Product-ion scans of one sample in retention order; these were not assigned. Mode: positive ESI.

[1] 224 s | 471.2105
strong (>30%): 161.062 425.203
medium (5-30%): 69.072 95.015 95.051 105.072 119.087 133.066 147.083 149.061 149.098 157.068 159.083 159.119 162.066 173.098 175.080 185.099 187.080 188.087 191.084 197.100 201.093 205.053 213.094 215.110 223.116 307.133 337.186 339.202 365.183 367.200 407.190 409.207 426.209 471.213

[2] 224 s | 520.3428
strong (>30%): 89.062 133.088 177.117 189.073
medium (5-30%): 84.081 120.082 121.030 123.043 123.084 129.105 134.092 136.079 138.094 149.073 159.090 160.045 162.059 173.100 181.048 181.090 187.148 191.086 198.068 201.126 219.107 221.147 265.150 267.133 271.115 275.130 295.122 323.113 339.115 345.156 503.310 517.269

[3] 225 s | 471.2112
strong (>30%): 86.098 95.015 120.083 161.062 191.085 213.094 307.135 425.206 426.208
medium (5-30%): 99.048 105.070 131.087 133.069 136.079 137.062 149.063 151.078 160.046 162.063 166.089 175.086 197.099 197.134 205.053 225.126 229.157 249.132 269.143 271.118 285.132 289.123 325.145 339.204 407.187 409.210 471.214

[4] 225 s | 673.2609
strong (>30%): 203.055 673.263
medium (5-30%): 84.082 86.097 95.089 131.087 136.078 160.049 165.055 171.082 184.076 185.133 202.129 205.095 209.083 229.161 242.160 249.115 255.123 307.159 337.139 341.168 343.189 345.157 355.182 357.151 359.164 368.127 384.212 413.157 449.201 488.119 493.187 511.207 629.271 630.275

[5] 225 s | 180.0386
strong (>30%): 137.019 165.014
medium (5-30%): 105.072 123.084 180.036
weak (<5%): 79.056 91.054 97.004 131.005 137.097 138.021 139.008 158.975 166.017 167.000 176.984

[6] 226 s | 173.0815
strong (>30%): 137.020 152.075 165.015
medium (5-30%): 106.068 120.085 121.092 124.078 128.066 136.080 139.013 150.057 153.017 153.077 166.014 167.012 168.069

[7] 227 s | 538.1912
strong (>30%): 159.062 160.047 174.062 183.064 332.116
medium (5-30%): 86.096 122.063 128.055 129.106 130.071 136.080 137.062 139.090 146.065 150.096 175.068 189.072 191.086 200.090 207.111 258.099 267.127 267.162 278.145 279.124 286.115 293.139 295.120 295.157 305.102 323.115 333.122 334.115 362.124 375.183 389.134

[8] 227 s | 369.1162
strong (>30%): 295.114 309.093 323.110 351.105
medium (5-30%): 162.058 176.075 281.098 296.118 306.083 310.096 324.113 352.106 369.118
weak (<5%): 120.047 135.046 135.082 160.042 204.070 209.082 282.098 291.087 305.102 307.088 311.100 325.119 353.113

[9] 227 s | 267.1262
strong (>30%): 123.082 131.004 148.023 159.084 163.077 182.055 187.080 209.084 249.116 249.149
medium (5-30%): 93.073 97.064 99.044 105.071 107.088 109.067 116.062 121.103 123.043 125.099 128.064 129.074 131.092 133.104 144.062 145.104 149.011 164.020 165.024 170.079 171.045 171.088 175.082 190.098 204.087 267.124

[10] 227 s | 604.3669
strong (>30%): 120.083 123.044 129.105 133.088 137.062 155.073 173.130 177.114 187.114 201.125 209.083 215.147 228.139 267.164 271.120 289.158 313.171 329.159 332.123 341.169 346.151 357.164 399.149 585.323
medium (5-30%): 99.044 103.040 136.076 159.096 181.051 195.090 216.142 309.114 323.189 367.117 433.250 601.293

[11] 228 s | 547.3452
strong (>30%): 89.062 133.089
medium (5-30%): 87.046 116.074 129.103 131.074 134.091 136.079 137.062 147.120 158.086 171.120 173.136 174.064 177.116 199.153 209.138 211.153 213.169 215.144 223.149 224.153 229.165 251.146 263.143 267.162 319.247 337.259 338.267 341.065 401.086 412.295 413.293
weak (<5%): 120.081 169.101 227.147

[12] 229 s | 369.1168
strong (>30%): 309.093 323.110 351.106
medium (5-30%): 86.098 131.003 135.048 135.082 149.017 151.042 162.058 176.072 181.089 209.085 237.098 263.075 265.094 281.102 282.094 291.084 295.116 308.081 310.097 324.113 367.178 367.216 369.119
weak (<5%): 107.088 149.063 175.044 210.083 250.068 267.120 278.088 296.121 306.082 352.102

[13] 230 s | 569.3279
strong (>30%): 569.328
medium (5-30%): 249.118
weak (<5%): 183.066 187.079 193.089 213.130 250.122 267.163 268.167 309.135 311.152 323.154 403.102 452.284 470.299 471.298

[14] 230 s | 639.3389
strong (>30%): 116.073 263.145 265.161 279.140 293.155 295.172 313.183 323.168 331.195 341.180 470.241
medium (5-30%): 120.084 187.150 200.096 215.145 218.107 221.132 236.117 249.129 251.144 261.128 264.147 269.155 294.163 296.178 297.152 314.187 324.170 342.183 349.204 359.190 396.201 440.229 488.252 555.298 585.310

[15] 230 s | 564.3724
strong (>30%): 133.089 249.117
medium (5-30%): 70.068 86.099 89.063 110.073 120.085 129.107 136.079 153.058 157.135 159.083 177.116 189.072 199.185 201.093 217.126 219.109 227.176 229.156 250.124 251.135 267.133 267.164 268.166 323.113 323.155 337.113 343.138 470.299 547.323
weak (<5%): 85.031 160.048 259.102 337.153 561.214

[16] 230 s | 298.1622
strong (>30%): 268.115 283.138 298.162
medium (5-30%): 120.083 240.119 266.135 269.118 284.142
weak (<5%): 120.046 136.079 147.059 150.094 151.101 161.074 162.083 241.123 254.133 255.144 282.131

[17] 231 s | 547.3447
strong (>30%): 337.261 457.216 535.774 536.274
medium (5-30%): 89.062 120.083 121.088 131.086 133.101 136.076 137.062 139.083 145.106 155.086 158.087 161.135 162.143 163.042 187.114 207.120 209.136 215.146 223.151 227.151 241.163 251.139 263.140 267.163 319.250 320.253 338.262 412.293 413.299 457.722 536.774 545.291

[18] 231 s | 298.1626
strong (>30%): 268.115 283.139 298.162
medium (5-30%): 120.084 136.079 150.095 240.118 266.134 269.118 284.140
weak (<5%): 120.047 147.058 149.073 151.102 161.076 162.084 241.121 252.117 254.135 255.143 267.110 267.140 270.119 282.132

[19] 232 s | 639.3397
strong (>30%): 251.145 263.145 265.162 279.139 293.156 295.172 313.183 323.166 331.196 341.179
medium (5-30%): 116.073 120.084 187.149 200.098 215.145 218.108 221.134 236.118 249.128 261.131 264.147 269.157 296.176 297.151 314.185 324.176 332.194 349.205 359.190 426.210 440.227 441.231 470.242 471.242 555.296 585.302

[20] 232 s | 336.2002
strong (>30%): 86.099 120.084
medium (5-30%): 95.087 103.058 121.088 123.083 131.004 136.081 137.100 146.061 159.119 182.068 223.110 228.110 277.151 334.172
weak (<5%): 91.056 110.074 122.063 137.065 139.009 149.017 150.056 151.012 159.087 160.086 164.074 180.103 181.086 181.978 195.102 197.044 201.098 214.045 217.088 249.150

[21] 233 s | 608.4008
strong (>30%): 89.062 133.089 177.116 592.399
medium (5-30%): 87.046 134.093 221.145 591.374 593.402
weak (<5%): 90.066 128.075 131.073 156.107 175.101 178.120 255.219 263.145 265.172 267.164 309.199 590.383 594.409 608.398

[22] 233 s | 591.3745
strong (>30%): 89.062 133.089 177.116
medium (5-30%): 87.047 90.066 131.072 174.064 329.161 589.251
weak (<5%): 84.084 107.073 130.092 134.092 136.080 137.064 151.045 163.045 175.098 178.123 183.069 215.143 229.161 254.161 267.132 267.162 271.123 279.129 285.142 321.142 337.118 347.169 358.171 367.149 397.160 576.398 589.328

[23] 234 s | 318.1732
strong (>30%): 150.096 165.094 212.103 213.108 226.080 241.103 255.119 256.104 283.114
medium (5-30%): 97.067 120.083 124.080 135.085 136.078 137.061 137.100 145.107 152.073 161.100 162.059 189.050 196.101 203.110 220.097 227.078 227.124 228.101 229.104 229.144 233.073 240.095 242.107 251.088 277.107 301.163 315.672

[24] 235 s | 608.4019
strong (>30%): 89.062 133.089 177.116 592.401
medium (5-30%): 103.044 110.074 120.083 129.105 136.081 137.064 175.099 178.124 189.095 197.084 215.151 221.146 229.130 229.162 255.219 265.164 277.098 285.137 293.152 299.113 303.057 323.153 325.171 337.203 341.164 351.190 365.147 384.140 591.378 593.410 601.299 608.406

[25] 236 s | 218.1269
strong (>30%): 87.029
medium (5-30%): 70.068 71.077 84.085 86.100 95.089 99.046 112.993 115.024 115.055 120.086 123.084 129.039 129.073 131.004 137.022 140.147 144.104 149.017 155.090
weak (<5%): 72.085 141.071 174.082

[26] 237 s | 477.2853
strong (>30%): 116.074 120.084 187.149 215.145
medium (5-30%): 86.099 149.100 188.153 263.146
weak (<5%): 101.073 110.075 121.087 124.083 142.128 143.128 159.088 160.046 169.143 175.123 189.071 209.127 216.145 233.169 251.132 256.106 264.148 302.119 339.147 399.078

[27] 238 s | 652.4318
strong (>30%): 89.062 133.090 177.117
medium (5-30%): 87.047 131.073 134.093 175.103 221.145 265.172 635.404 636.410 652.434
weak (<5%): 90.067 178.121 219.131 273.230 309.197 591.374

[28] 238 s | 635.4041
strong (>30%): 89.063 133.089 177.118
medium (5-30%): 86.100 87.046 90.066 116.073 120.085 131.074 134.093 169.136 175.103 221.146 263.150 329.172 331.194 359.172 470.247
weak (<5%): 70.069 81.036 110.074 123.044 123.085 137.063 160.047 174.063 249.124 295.166 313.182 323.170 325.157 337.176 339.186 341.195 343.179 373.196

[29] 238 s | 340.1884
strong (>30%): 136.080 137.084 164.075 165.079 183.067 209.083 233.077
medium (5-30%): 84.083 95.051 110.073 111.044 121.029 121.103 123.084 124.080 131.008 133.109 137.065 145.025 153.059 167.077 178.063 182.091 183.088 197.120 208.066 249.114 251.087 251.132 277.104 281.113 315.665 321.134 337.680 338.197 340.192

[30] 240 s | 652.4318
strong (>30%): 89.063 133.090 177.118
medium (5-30%): 87.046 120.084 134.092 136.080 137.063 160.049 166.092 175.097 201.131 209.087 215.145 221.147 229.166 263.090 267.127 269.148 303.144 311.142 329.169 337.131 337.173 339.148 339.219 341.165 349.152 366.163 367.161 423.272 465.228 469.215 491.246 635.406 652.425

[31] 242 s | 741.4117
strong (>30%): 741.412
weak (<5%): 86.098 89.064 133.090 147.121 160.052 164.072 177.120 195.107 201.129 207.126 209.086 211.112 245.115 247.116 253.125 265.156 303.136 310.180 312.101 319.161 337.111 342.175 349.097 367.189 371.171 393.203 427.211 443.192 472.164 575.252

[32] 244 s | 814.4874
strong (>30%): 574.394 592.407 754.464 755.469 814.487
medium (5-30%): 255.219 435.290 545.366 575.398 593.408 634.418 652.427 756.470
weak (<5%): 161.101 256.222 273.229 436.292 546.371 576.403 577.357 594.412 635.422 653.432 796.475

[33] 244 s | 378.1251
strong (>30%): 280.118 281.125 296.149 360.113
medium (5-30%): 138.096 148.080 149.076 152.076 166.092 195.028 266.102 282.128 297.152 361.117
weak (<5%): 118.069 120.084 123.072 136.079 137.089 164.075 184.103 252.121 253.129 267.106 314.161 378.124

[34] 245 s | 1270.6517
strong (>30%): 1210.633 1270.652
medium (5-30%): 1030.560 1090.581 1211.634 1212.640
weak (<5%): 85.033 145.054 163.070 325.126 326.128 383.307 412.336 435.290 472.357 473.365 545.368 574.396 592.407 634.419 647.338 652.424 653.443 754.461 814.484 815.487 1001.526 1031.564 1032.561 1048.568 1049.569 1050.571 1091.588 1092.580 1108.595 1213.629

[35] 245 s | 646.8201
strong (>30%): 457.222 526.775 527.278 535.781 536.281 616.810 617.308 646.821
medium (5-30%): 97.031 127.043 145.055 161.138 165.095 194.109 255.218 323.114 329.169 341.166 412.334 430.350 457.723 458.222 512.258 512.765 518.263 527.778 528.272 536.786 556.783 557.291 565.791 566.295 574.395 592.404 617.808
weak (<5%): 547.782

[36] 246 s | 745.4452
strong (>30%): 745.445
weak (<5%): 133.091 475.172

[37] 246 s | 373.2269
strong (>30%): 89.063 133.089 177.117
medium (5-30%): 80.058 87.049 93.072 97.068 102.070 107.051 122.066 124.082 131.070 134.092 135.087 144.081 152.077 173.079 233.162 265.170 280.116 281.127
weak (<5%): 73.031 87.028 109.068 136.080 139.082 147.125 151.157 162.098 178.120 209.088 221.147 243.061 244.072 283.093 296.156

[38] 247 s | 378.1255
strong (>30%): 280.118 281.126 296.149 360.113
medium (5-30%): 137.088 138.096 149.076 152.076 166.090 184.102 195.030 196.094 266.100 282.131 297.153 361.117
weak (<5%): 83.090 89.063 93.073 124.079 131.007 133.090 149.020 154.130 164.077 177.118 207.063 233.077 251.084 252.123 257.139 265.125 267.101 277.110 362.115 378.123

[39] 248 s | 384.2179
strong (>30%): 260.137 384.218
medium (5-30%): 84.084 85.031 86.100 89.062 109.071 111.086 117.074 119.054 123.084 133.087 145.021 153.095 161.073 164.076 173.140 179.110 181.050 181.089 191.044 201.077 215.136 218.083 219.102 237.123 238.122 241.110 251.133 255.129 258.147 259.139 261.141 281.130 323.121 381.712

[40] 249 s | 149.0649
strong (>30%): 77.042 105.038
medium (5-30%): 78.046 95.052 106.040 149.065

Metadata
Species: Homo sapiens
Instrument: maXis
Study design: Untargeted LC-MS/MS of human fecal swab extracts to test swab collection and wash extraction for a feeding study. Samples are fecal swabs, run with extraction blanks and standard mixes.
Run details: extract: 90% ethanol, resuspended in 50% methanol; material: feces (swab extract); method: C18 RP-UHPLC, positive ESI, Bruker maXis Impact HD
Dataset: feeding study
Accession: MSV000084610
